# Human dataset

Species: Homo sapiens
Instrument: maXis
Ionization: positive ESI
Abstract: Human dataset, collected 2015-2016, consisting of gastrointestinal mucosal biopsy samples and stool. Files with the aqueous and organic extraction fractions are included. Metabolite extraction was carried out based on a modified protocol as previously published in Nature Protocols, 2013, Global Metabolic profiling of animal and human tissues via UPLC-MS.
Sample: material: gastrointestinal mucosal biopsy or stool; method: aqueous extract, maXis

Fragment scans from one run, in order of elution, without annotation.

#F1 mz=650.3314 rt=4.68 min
++++ (over 60%)	129.1021
+++ (25 to 60%)	187.1054	201.1233	213.0842	226.1553	270.1057	430.2285
++ (5 to 25%)	110.0741	183.1490	229.1153	244.1289	246.1240	256.1470	605.2767

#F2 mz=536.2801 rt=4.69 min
++++ (over 60%)	251.1209
+++ (25 to 60%)	120.0805	206.0990	248.1603	446.2600
++ (5 to 25%)	104.0532	129.1024	130.0638	171.1119	181.0958	252.1227	279.1163	282.1447	349.2056

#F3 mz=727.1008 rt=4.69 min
++++ (over 60%)	129.1028
+++ (25 to 60%)	110.0722	120.0801	130.0635	173.1243	186.1232	199.1049	201.1240	226.1175	226.1566	536.2459	545.3210	664.2988	674.3565

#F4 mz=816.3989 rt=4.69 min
++++ (over 60%)	259.0918	430.1462
+++ (25 to 60%)	129.1008	172.0607	301.1020	543.2307	614.2639
++ (5 to 25%)	159.0917	169.0973	231.0999	241.0789	431.1454	615.2649	761.3931

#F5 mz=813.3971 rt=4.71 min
++++ (over 60%)	216.0973	430.1452
+++ (25 to 60%)	110.0710	129.1026	156.0749	159.0919	213.0859	217.0987	233.1239	284.1275	301.1018	344.1564	548.2545	605.2783

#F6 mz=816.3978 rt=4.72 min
++++ (over 60%)	216.0983	430.1458
+++ (25 to 60%)	110.0710	156.0755	213.0847	233.1221	259.0928	284.1314	301.1011	344.1569	380.1686	543.2286	605.2788	614.2667

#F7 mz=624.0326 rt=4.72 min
++++ (over 60%)	622.0287
++ (5 to 25%)	540.0043
+ (up to 5%)	477.9875

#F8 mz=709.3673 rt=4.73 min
++++ (over 60%)	129.1011
+++ (25 to 60%)	110.0680	120.0816	159.0893	171.1097	185.0931	200.1364	201.1264	213.0892	226.1255	227.0972	434.2243
++ (5 to 25%)	211.1419	248.1575

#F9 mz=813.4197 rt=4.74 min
++++ (over 60%)	216.1034
+++ (25 to 60%)	156.0807	213.0922	344.1640	605.2925
++ (5 to 25%)	101.0739	105.0684	110.0734	181.0649	183.1527	185.0963	256.1494	284.1366	327.1370

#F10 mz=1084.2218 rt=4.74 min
++++ (over 60%)	216.1022	344.1642
+++ (25 to 60%)	327.1375	694.3558	1084.2190
++ (5 to 25%)	105.0671	181.0662	199.0771	275.1355	284.1348	316.1661	328.1460	605.3031	693.8433

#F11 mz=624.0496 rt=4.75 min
++++ (over 60%)	622.0456
++ (5 to 25%)	478.0014	540.0199
+ (up to 5%)	558.0299

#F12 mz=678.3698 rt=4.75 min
++++ (over 60%)	120.0832	129.1061	226.1596
+++ (25 to 60%)	110.0713	136.0795	141.1029	143.0878	185.0952	191.1187	195.0890	199.1126	201.1307	219.1163	266.1195
